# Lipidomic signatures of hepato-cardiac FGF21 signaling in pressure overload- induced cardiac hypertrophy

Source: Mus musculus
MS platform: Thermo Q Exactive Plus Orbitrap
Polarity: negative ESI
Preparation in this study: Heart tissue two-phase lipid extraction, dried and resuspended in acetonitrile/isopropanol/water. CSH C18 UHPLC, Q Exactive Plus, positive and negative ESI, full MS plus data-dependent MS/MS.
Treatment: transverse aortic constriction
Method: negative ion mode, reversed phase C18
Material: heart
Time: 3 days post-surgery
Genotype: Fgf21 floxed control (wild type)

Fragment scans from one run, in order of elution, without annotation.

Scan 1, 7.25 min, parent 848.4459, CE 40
Top at m/z 78.957.
High at m/z 283.267 / 327.234.
Mid at m/z 99.924 / 115.919 / 152.995 / 179.891 / 196.895 / 255.234 / 747.493.

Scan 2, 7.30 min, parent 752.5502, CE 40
Top at m/z 281.248.
High at m/z 255.234 / 752.551.
Mid at m/z 78.957 / 158.026.
Low at m/z 340.793 / 379.073 / 438.337 / 520.760 / 700.655.

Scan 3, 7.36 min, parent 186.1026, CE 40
Top at m/z 186.103.
Mid at m/z 170.071.
Low at m/z 99.924 / 102.107 / 116.994 / 142.896 / 145.076 / 147.005 / 158.891 / 166.992.

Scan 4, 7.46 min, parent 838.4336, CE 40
Top at m/z 78.957.
High at m/z 196.894 / 838.436.
Mid at m/z 99.924 / 152.995 / 179.892 / 255.232 / 778.392 / 778.571 / 820.436.

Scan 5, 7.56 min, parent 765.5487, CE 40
Top at m/z 255.233 / 329.249 / 330.252.
High at m/z 78.957 / 256.236 / 303.233 / 304.237 / 705.527.
Mid at m/z 241.217 / 281.249.

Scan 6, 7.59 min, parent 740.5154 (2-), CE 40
Top at m/z 740.516.
High at m/z 255.233 / 256.237 / 303.233 / 304.236.
Mid at m/z 257.238 / 305.239.
Low at m/z 140.010 / 196.037 / 453.281.

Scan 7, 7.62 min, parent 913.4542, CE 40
Top at m/z 78.957.
High at m/z 581.221.
Mid at m/z 196.037 / 288.976 / 537.228 / 821.446.
Low at m/z 517.184 / 553.219 / 555.202 / 603.202.

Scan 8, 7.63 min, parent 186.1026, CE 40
Top at m/z 186.103.
Mid at m/z 170.071.
Low at m/z 86.970 / 92.994 / 116.994 / 142.897 / 145.076 / 158.892 / 166.992 / 178.788.

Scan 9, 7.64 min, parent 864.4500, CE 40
Top at m/z 78.957.
High at m/z 196.894 / 269.248 / 327.234 / 804.562 / 864.449.
Mid at m/z 99.925 / 115.919 / 179.891 / 281.250.

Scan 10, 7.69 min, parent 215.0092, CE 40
Top at m/z 215.010.
Mid at m/z 144.008 / 166.992 / 194.987.
Low at m/z 116.994 / 128.994 / 130.994 / 147.005 / 175.000 / 195.007.

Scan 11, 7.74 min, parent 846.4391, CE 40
Top at m/z 78.957.
High at m/z 179.891 / 196.894 / 502.204 / 846.441.
Mid at m/z 99.924 / 115.919 / 239.238 / 786.398 / 828.433.

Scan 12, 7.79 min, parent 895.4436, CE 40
Top at m/z 78.957.
High at m/z 539.208.
Mid at m/z 155.902 / 436.284 / 495.214 / 511.209 / 803.435.
Low at m/z 139.907 / 170.889 / 493.201.

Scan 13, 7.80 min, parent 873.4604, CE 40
Top at m/z 78.958 / 873.462.
High at m/z 115.919 / 116.927 / 196.895.
Mid at m/z 99.924 / 152.994 / 179.891 / 283.266 / 454.951.

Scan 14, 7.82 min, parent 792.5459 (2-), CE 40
Top at m/z 792.552.
High at m/z 255.233 / 329.249.
Mid at m/z 281.248 / 282.252 / 330.252 / 331.256 / 732.550.
Low at m/z 283.255 / 285.259.

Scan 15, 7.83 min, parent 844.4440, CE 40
Top at m/z 78.957.
High at m/z 177.897 / 194.900 / 844.449.
Mid at m/z 97.930 / 139.965 / 239.238 / 500.211 / 784.401 / 826.435.

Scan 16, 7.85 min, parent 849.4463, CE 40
Top at m/z 78.957.
High at m/z 849.450.
Mid at m/z 99.924 / 152.995 / 196.894 / 240.242 / 297.279 / 298.283 / 762.519 / 789.401.

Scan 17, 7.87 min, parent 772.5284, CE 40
Top at m/z 327.233.
High at m/z 78.958 / 283.243 / 772.536.
Mid at m/z 59.012 / 329.251 / 462.299.
Low at m/z 154.063 / 227.028 / 380.088.

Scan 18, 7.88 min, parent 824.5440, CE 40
Top at m/z 283.264 / 303.234 / 824.542.
High at m/z 78.958.
Mid at m/z 225.949 / 353.267.

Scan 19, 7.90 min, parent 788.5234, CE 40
Top at m/z 78.958 / 283.266 / 327.233.
High at m/z 281.222 / 281.250 / 325.216 / 788.533.
Mid at m/z 140.011 / 613.724 / 728.584.

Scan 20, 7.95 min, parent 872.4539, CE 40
Top at m/z 78.957.
High at m/z 99.924 / 196.894 / 872.455.
Mid at m/z 115.919 / 141.959 / 179.891 / 265.255 / 528.218 / 854.448.

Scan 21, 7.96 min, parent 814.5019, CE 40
Top at m/z 327.233.
High at m/z 78.958 / 746.518.
Mid at m/z 154.007 / 179.892 / 196.892 / 277.081 / 408.148 / 436.286 / 658.297.

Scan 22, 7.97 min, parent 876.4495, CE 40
Top at m/z 78.957.
High at m/z 196.894 / 876.452.
Mid at m/z 99.924 / 115.920 / 179.891 / 269.248 / 532.214 / 816.403 / 858.439.

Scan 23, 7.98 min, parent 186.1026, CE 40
Top at m/z 186.103.
Mid at m/z 170.072.
Low at m/z 99.924 / 145.076 / 158.892.

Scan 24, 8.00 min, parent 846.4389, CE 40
Top at m/z 78.957.
High at m/z 99.924 / 179.891 / 196.894 / 846.438.
Mid at m/z 115.919 / 239.238 / 502.204 / 786.396 / 828.431.

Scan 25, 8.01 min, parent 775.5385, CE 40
Top at m/z 78.958 / 328.236 / 329.239 / 775.543.
High at m/z 284.245 / 327.235.
Mid at m/z 140.011 / 283.242 / 330.241 / 464.305.

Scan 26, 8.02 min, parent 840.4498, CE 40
Top at m/z 303.233 / 780.554.
High at m/z 78.957 / 269.249 / 840.450.
Mid at m/z 99.924 / 196.894 / 279.232 / 281.248 / 780.408.

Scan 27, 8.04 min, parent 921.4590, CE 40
Top at m/z 78.957.
High at m/z 565.224.
Mid at m/z 140.011 / 187.892 / 462.299 / 519.214 / 521.231 / 537.228 / 829.453.
Low at m/z 535.215.

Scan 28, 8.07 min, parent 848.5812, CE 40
Top at m/z 78.957.
High at m/z 297.282 / 327.234 / 788.559.
Mid at m/z 99.924 / 152.995 / 433.272 / 761.517.
Low at m/z 478.330 / 788.412.

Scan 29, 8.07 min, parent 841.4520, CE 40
Top at m/z 78.958 / 303.233 / 781.564 / 841.456.
High at m/z 269.249 / 270.252 / 304.236.
Mid at m/z 99.924 / 196.894 / 279.233.

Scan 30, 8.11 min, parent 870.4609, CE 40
Top at m/z 78.957.
High at m/z 194.900 / 870.463.
Mid at m/z 96.959 / 97.930 / 113.925 / 177.897 / 526.224 / 810.413 / 852.450.

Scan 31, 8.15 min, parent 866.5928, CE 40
Top at m/z 329.249 / 806.571.
High at m/z 269.250.
Mid at m/z 78.958 / 303.231 / 611.163 / 615.345 / 648.759 / 740.934 / 751.296.

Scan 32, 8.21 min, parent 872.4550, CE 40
Top at m/z 78.957.
High at m/z 99.924 / 179.891 / 196.894 / 872.456.
Mid at m/z 115.919 / 401.247 / 528.219 / 812.412 / 854.445.

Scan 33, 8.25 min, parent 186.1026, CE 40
Top at m/z 186.103.
Mid at m/z 170.072.
Low at m/z 70.061 / 99.925 / 115.919 / 116.995 / 120.129 / 125.096 / 145.076 / 158.891.

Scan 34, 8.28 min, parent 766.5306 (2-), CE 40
Top at m/z 766.533.
Mid at m/z 279.232 / 283.264 / 284.267 / 301.217 / 302.220 / 303.225 / 307.264.
Low at m/z 140.010 / 285.270.

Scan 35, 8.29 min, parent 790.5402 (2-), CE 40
Top at m/z 730.542 / 790.541.
High at m/z 255.234 / 281.248.
Mid at m/z 267.232 / 303.233 / 307.264 / 327.232 / 329.248 / 355.267.

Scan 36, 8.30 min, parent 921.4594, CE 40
Top at m/z 78.957.
High at m/z 565.221.
Mid at m/z 155.902 / 519.218 / 535.210 / 537.228 / 829.455.
Low at m/z 187.892 / 214.939 / 602.341.

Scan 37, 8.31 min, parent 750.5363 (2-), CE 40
Top at m/z 750.537.
Mid at m/z 327.233 / 328.237 / 329.241 / 439.305.
Low at m/z 140.010 / 284.246 / 303.233 / 438.301 / 440.305.

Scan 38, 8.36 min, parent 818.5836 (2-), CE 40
Top at m/z 758.564.
High at m/z 279.233 / 280.236.
Mid at m/z 269.249 / 270.253 / 281.242 / 283.266 / 327.233 / 818.572.
Low at m/z 757.562.

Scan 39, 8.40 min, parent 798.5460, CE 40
Top at m/z 327.234.
Mid at m/z 78.958 / 283.243 / 346.183 / 363.835 / 488.311 / 792.189 / 798.553.
Low at m/z 90.896 / 637.695.

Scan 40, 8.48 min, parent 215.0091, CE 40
Top at m/z 215.010.
Mid at m/z 144.008 / 194.987.
Low at m/z 102.999 / 116.994 / 126.998 / 128.994 / 166.992 / 175.000 / 195.007.

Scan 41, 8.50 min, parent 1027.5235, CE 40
Top at m/z 90.932 / 91.930 / 149.936.
High at m/z 90.922 / 107.925 / 193.926.
Mid at m/z 89.924 / 93.945 / 109.940 / 192.928.

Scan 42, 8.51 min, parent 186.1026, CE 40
Top at m/z 186.103.
Mid at m/z 170.071.
Low at m/z 70.061 / 116.994 / 142.897 / 145.076 / 158.892 / 166.992.

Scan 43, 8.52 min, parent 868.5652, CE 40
Top at m/z 283.265 / 327.235 / 818.577.
High at m/z 78.958 / 836.265.
Mid at m/z 67.995 / 366.692 / 534.182 / 688.978 / 817.771.

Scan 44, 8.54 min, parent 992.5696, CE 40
Top at m/z 115.919.
Mid at m/z 158.974.
Low at m/z 99.924 / 116.927 / 155.068 / 288.233 / 773.084.

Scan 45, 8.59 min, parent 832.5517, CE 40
Top at m/z 327.233 / 832.556.
High at m/z 78.958 / 283.243.
Mid at m/z 519.405 / 522.325.
Low at m/z 140.845 / 301.722 / 722.907.

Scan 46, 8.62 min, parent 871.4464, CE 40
Top at m/z 78.957.
High at m/z 539.206.
Mid at m/z 511.214 / 714.400 / 763.836 / 779.439.
Low at m/z 72.032 / 168.883 / 301.866 / 396.860.

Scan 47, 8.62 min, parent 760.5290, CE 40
Top at m/z 327.233.
High at m/z 760.537.
Mid at m/z 78.958 / 283.244 / 350.384 / 450.299 / 602.688 / 638.079.
Low at m/z 59.012 / 88.975.

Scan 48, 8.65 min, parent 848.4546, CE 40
Top at m/z 78.957.
High at m/z 196.895 / 848.455.
Mid at m/z 99.924 / 115.920 / 179.892 / 284.039 / 314.659 / 370.242 / 830.454.

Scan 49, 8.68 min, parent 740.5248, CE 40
Top at m/z 277.218 / 279.234 / 305.249.
High at m/z 281.249 / 283.265 / 734.793 / 740.534.
Mid at m/z 409.463.

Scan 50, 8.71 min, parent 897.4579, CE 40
Top at m/z 78.957.
High at m/z 539.205.
Mid at m/z 495.216 / 511.217 / 565.228 / 805.450.
Low at m/z 77.987 / 139.907 / 414.842 / 656.395.

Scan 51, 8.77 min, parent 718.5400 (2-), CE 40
Top at m/z 255.233.
High at m/z 718.541.
Low at m/z 168.042 / 224.068 / 480.309.

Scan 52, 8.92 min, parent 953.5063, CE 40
Top at m/z 90.932 / 91.930 / 149.936.
High at m/z 90.922 / 193.926.
Mid at m/z 69.966 / 93.945 / 107.925 / 109.940 / 192.928.

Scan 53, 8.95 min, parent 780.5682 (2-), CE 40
Top at m/z 720.548.
High at m/z 255.233 / 256.237.
Mid at m/z 257.239 / 719.546.
Low at m/z 168.042 / 562.756 / 718.545 / 780.558 / 1482.822.

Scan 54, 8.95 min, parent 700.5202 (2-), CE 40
Top at m/z 280.236 / 700.521.
High at m/z 279.233 / 281.239.
Low at m/z 140.010 / 196.037 / 256.237 / 436.281 / 437.286 / 438.290.

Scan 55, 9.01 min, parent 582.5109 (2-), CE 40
Top at m/z 536.505.
High at m/z 280.264.
Mid at m/z 237.222 / 624.641.
Low at m/z 96.593 / 188.617 / 262.924 / 342.247 / 676.359 / 961.785.

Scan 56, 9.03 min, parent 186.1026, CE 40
Top at m/z 186.103.
Mid at m/z 170.071.
Low at m/z 56.905 / 97.930 / 142.897 / 145.076 / 158.892 / 160.182 / 166.992.

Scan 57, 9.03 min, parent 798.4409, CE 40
Top at m/z 78.957 / 798.443.
High at m/z 179.891 / 196.894 / 239.238 / 279.232 / 738.404.
Mid at m/z 99.924 / 115.919 / 780.443.

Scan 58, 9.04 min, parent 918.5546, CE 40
Top at m/z 115.919.
Mid at m/z 158.975.
Low at m/z 116.928 / 360.265.

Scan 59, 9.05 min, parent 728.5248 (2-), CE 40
Top at m/z 279.233.
High at m/z 269.249 / 728.525.
Low at m/z 140.011 / 150.976 / 196.037 / 210.295 / 466.293 / 974.987 / 1059.024.

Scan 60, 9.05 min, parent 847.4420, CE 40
Top at m/z 78.957.
High at m/z 539.208 / 755.439.
Mid at m/z 139.907 / 495.216 / 511.208.
Low at m/z 461.077 / 521.492.
